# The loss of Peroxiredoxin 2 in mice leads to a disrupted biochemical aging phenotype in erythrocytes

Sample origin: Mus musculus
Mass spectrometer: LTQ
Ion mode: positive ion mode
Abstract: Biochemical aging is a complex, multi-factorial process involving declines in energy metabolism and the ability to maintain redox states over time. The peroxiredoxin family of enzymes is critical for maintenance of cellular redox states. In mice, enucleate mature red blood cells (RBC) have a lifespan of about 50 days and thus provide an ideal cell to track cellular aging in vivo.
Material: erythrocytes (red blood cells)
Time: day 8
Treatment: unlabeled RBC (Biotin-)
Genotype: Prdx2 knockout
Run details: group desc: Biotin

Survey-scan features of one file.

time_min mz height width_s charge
1.17 113.2 2.5e4 3 -
1.17 106.2 2.2e4 2 -
1.17 218.1 2.2e4 9 -
1.17 189.1 2.2e4 3 -
1.17 292.2 2.2e4 2 -
1.17 277.1 1.5e4 2 -
1.17 226.1 1.4e4 11 -
1.18 443.7 4.4e4 2 -
1.18 259.0 2.4e4 2 -
1.18 656.0 2.1e4 2 1
1.18 289.1 1.4e4 6 -
1.18 166.1 4.6e4 11 -
1.18 112.1 1.6e4 4 -
1.20 111.1 1.2e4 9 -
1.21 428.1 3.5e4 9 1
1.21 526.9 2.6e4 8 1
1.21 364.1 1.9e4 5 -
1.21 743.9 1.1e4 5 -
1.21 330.0 1.9e4 5 -
1.23 412.1 1.8e4 6 -
1.24 349.0 5.0e4 3 1
1.24 332.6 3.0e4 1 -
1.24 144.1 1.1e4 10 -
1.25 404.1 5.2e4 2 1
1.25 383.1 6.1e4 2 1
1.25 193.0 3.1e4 4 -
1.25 247.1 2.6e4 4 -
1.25 174.1 1.9e4 10 -
1.26 158.2 1.4e4 11 -
1.26 369.2 1.1e4 5 -
1.26 382.2 1.1e4 3 -
1.27 121.1 3.9e4 6 -
1.27 217.0 3.9e4 12 -
1.27 344.1 3.0e4 2 1
1.28 241.2 6.5e4 15 1
1.28 205.1 2.9e4 10 -
1.28 160.1 2.7e4 3 -
1.28 233.2 2.2e4 2 -
1.28 291.0 2.1e4 3 -
1.28 177.1 1.1e4 10 -
1.30 276.0 3.4e4 2 1
1.30 145.1 3.2e4 4 -
1.30 235.0 3.0e4 3 -
1.30 138.3 7.4e4 3 -
1.30 470.1 6.9e4 2 1
1.31 236.0 1.1e4 10 -
1.32 258.9 3.9e4 2 -
1.32 146.2 2.8e4 3 -
1.32 556.1 2.3e4 2 1
1.32 214.1 1.4e4 24 -
1.32 698.1 1.2e4 1 -
1.32 261.1 1.2e4 4 -
1.32 281.1 1.1e4 3 -
1.32 162.0 2.8e4 3 -
1.32 190.1 2.2e4 5 -
1.32 216.1 1.3e4 6 -
1.32 274.1 1.2e4 2 -
1.32 231.1 1.2e4 8 -
1.33 424.1 3.7e4 3 -
1.33 385.3 1.5e4 4 -
1.34 198.0 5.9e4 2 -
1.34 292.0 4.4e4 2 -
1.34 276.2 3.4e4 2 -
1.34 326.1 1.6e4 3 -
1.34 639.7 7.0e4 2 -
1.34 391.0 4.0e4 5 1
1.34 326.2 3.2e4 2 -
1.34 818.9 2.4e4 3 -
1.34 262.2 2.4e4 3 -
1.34 922.8 2.3e4 4 -
1.34 278.4 2.3e4 6 -
1.34 425.1 2.1e4 2 -
1.34 665.9 2.0e4 3 -
1.34 246.0 2.0e4 3 -
1.34 366.9 1.7e4 1 -
1.34 503.6 1.5e4 3 -
1.34 654.5 1.5e4 2 -
1.34 411.0 1.5e4 6 -
1.34 120.1 1.4e4 13 -
1.34 426.2 1.4e4 2 -
1.34 322.2 1.3e4 2 -
1.34 354.2 1.3e4 3 -
1.34 357.7 1.2e4 4 -
1.34 449.8 1.2e4 2 -
1.35 240.1 4.9e4 2 -
1.35 370.5 4.3e4 4 -
1.35 704.5 4.2e4 2 -
1.35 355.1 4.2e4 1 1
1.35 816.7 4.0e4 2 -
1.35 579.8 3.7e4 1 -
1.35 632.5 2.8e4 2 1
1.35 463.9 2.0e4 3 -
1.35 399.3 1.9e4 2 -
1.35 384.0 1.9e4 3 -
1.35 633.2 1.7e4 3 -
1.35 945.3 1.6e4 2 -
1.35 504.0 1.4e4 2 -
1.35 386.9 1.4e4 3 -
1.35 413.0 1.2e4 5 -
1.35 547.2 1.2e4 2 -
